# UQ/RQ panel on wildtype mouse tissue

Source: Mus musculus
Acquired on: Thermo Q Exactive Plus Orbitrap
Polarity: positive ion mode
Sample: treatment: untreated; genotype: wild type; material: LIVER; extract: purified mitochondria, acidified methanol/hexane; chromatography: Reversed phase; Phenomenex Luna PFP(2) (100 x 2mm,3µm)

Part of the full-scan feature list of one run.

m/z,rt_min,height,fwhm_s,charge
866.956,9.74,7.8e4,3,1
874.453,9.74,7.7e4,3,2
919.920,9.74,7.5e4,3,1
767.979,9.74,6.6e4,3,-
942.382,9.74,6.4e4,1,-
859.942,9.74,5.9e4,2,-
816.978,9.74,4.8e4,1,-
799.976,9.74,4.3e4,1,-
778.399,9.74,4.1e4,4,-
619.639,9.74,3.7e4,1,-
624.134,9.74,3.4e4,1,-
945.901,9.74,3.3e4,2,-
605.431,9.74,2.3e4,1,-
914.425,9.74,8.2e4,2,2
883.944,9.74,7.5e4,2,-
919.393,9.74,7.3e4,2,-
964.350,9.74,7.2e4,3,-
965.361,9.74,7.1e4,2,-
912.932,9.74,7.0e4,1,-
789.011,9.74,6.4e4,5,-
929.935,9.74,6.4e4,2,-
844.972,9.74,6.0e4,3,-
924.917,9.74,5.6e4,2,-
900.745,9.74,5.3e4,6,-
911.937,9.74,5.2e4,1,-
787.001,9.74,5.2e4,4,1
942.905,9.74,5.1e4,1,-
959.899,9.74,4.7e4,2,-
810.963,9.74,4.4e4,2,-
938.917,9.74,4.2e4,1,-
931.921,9.74,4.1e4,2,-
625.612,9.74,2.4e4,1,-
909.427,9.74,8.1e4,1,-
965.376,9.74,7.7e4,1,-
790.018,9.74,7.4e4,3,-
871.910,9.74,6.9e4,1,-
934.401,9.74,6.9e4,1,-
885.930,9.74,6.8e4,1,-
847.958,9.74,6.5e4,4,-
802.012,9.74,6.4e4,2,-
